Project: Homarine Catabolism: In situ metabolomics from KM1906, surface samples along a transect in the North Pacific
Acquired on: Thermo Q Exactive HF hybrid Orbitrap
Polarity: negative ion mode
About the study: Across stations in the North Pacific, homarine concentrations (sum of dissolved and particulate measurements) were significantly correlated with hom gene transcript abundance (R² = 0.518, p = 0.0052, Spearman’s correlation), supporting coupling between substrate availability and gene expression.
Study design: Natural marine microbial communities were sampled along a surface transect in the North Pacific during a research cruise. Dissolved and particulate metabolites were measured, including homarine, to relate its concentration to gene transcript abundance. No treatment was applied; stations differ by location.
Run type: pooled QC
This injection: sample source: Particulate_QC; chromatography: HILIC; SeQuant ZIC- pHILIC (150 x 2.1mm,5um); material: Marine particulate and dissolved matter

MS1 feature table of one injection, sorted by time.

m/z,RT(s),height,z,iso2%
100.039,248,5.3e4,-,-
117.018,248,4.9e4,-,-
116.927,249,2.8e5,-,-
194.939,250,1.5e5,-,-
182.996,251,2.6e5,-,-
111.936,252,6.1e4,-,-
61.036,252,5.9e4,-,-
165.018,252,6.7e4,-,-
168.033,253,2.1e5,-,-
227.099,253,9.1e4,-,-
93.018,253,4.9e4,-,-
188.905,257,1.6e5,-,-
201.113,257,8.3e4,-,-
140.965,257,6.5e4,-,-
80.916,257,5.6e4,-,-
171.102,257,5.0e4,-,-
227.093,258,1.1e5,-,-
141.937,258,5.0e4,-,-
107.035,259,3.7e5,-,-
120.056,259,2.1e5,-,-
91.029,259,2.0e5,-,-
145.051,259,1.4e5,-,-
219.175,259,6.2e4,-,-
136.051,259,5.8e4,-,-
300.870,260,4.1e5,-,-
74.993,260,3.1e5,-,-
215.837,261,1.0e5,-,-
146.024,261,6.8e4,-,-
165.040,261,6.0e4,-,-
227.057,261,5.4e4,-,-
269.249,263,1.2e5,-,-
165.018,263,6.2e4,-,-
378.848,264,2.2e5,-,-
316.739,264,1.7e5,-,-
117.018,264,6.1e4,-,-
109.040,266,4.0e5,-,-
261.096,266,3.9e5,-,-
211.911,266,3.8e5,-,-
212.236,266,2.9e5,-,-
132.056,266,2.6e5,-,-
82.040,266,2.2e5,-,-
114.935,266,2.0e5,-,-
129.091,266,1.8e5,-,-
134.035,266,1.6e5,-,-
123.055,266,1.6e5,-,-
92.024,266,1.6e5,-,-
68.013,266,1.4e5,-,-
111.055,266,9.9e4,-,-
61.961,266,8.7e4,-,-
94.931,266,8.5e4,-,-
96.969,267,5.1e4,-,-
146.965,268,2.5e5,-,-
163.062,268,7.6e4,-,-
61.001,269,2.0e5,-,-
63.991,269,1.6e5,-,-
147.962,269,1.1e5,-,-
210.946,271,1.2e5,-,-
394.002,271,1.1e5,-,-
283.630,272,6.5e4,-,-
141.000,273,2.4e5,-,-
209.949,273,1.8e5,-,-
140.967,273,6.6e4,-,-
312.173,273,5.4e4,-,-
146.024,273,7.2e4,-,-
61.018,274,8.3e4,-,-
241.217,274,8.0e4,-,-
165.018,274,6.7e4,-,-
330.082,274,5.2e4,-,-
236.951,275,1.3e5,-,-
140.967,275,8.8e4,-,-
61.036,275,7.2e4,-,-
329.086,276,2.2e5,-,-
135.050,278,3.8e5,-,-
114.935,278,2.1e5,-,-
114.019,278,5.9e4,-,-
288.072,279,1.5e5,-,-
135.043,279,1.4e5,-,-
237.950,279,5.8e4,-,-
76.990,280,7.6e4,-,-
63.961,280,7.2e4,-,-
266.090,281,3.2e5,-,-
314.929,281,9.6e4,-,-
185.154,281,6.2e4,-,-
124.026,281,5.1e4,-,-
171.102,282,8.7e4,-,-
140.968,282,7.1e4,-,-
117.018,282,6.1e4,-,-
74.993,283,3.3e5,-,-
65.013,283,1.6e5,-,-
124.049,283,7.1e4,-,-
122.071,283,4.9e4,-,-
471.943,283,1.1e5,-,-
227.095,283,9.7e4,-,-
302.066,283,8.4e4,-,-
78.918,283,6.1e4,-,-
61.001,284,2.7e5,-,-
173.081,285,8.0e4,-,-
198.954,286,1.1e5,-,-
157.011,286,9.0e4,-,-
201.113,286,6.3e4,-,-
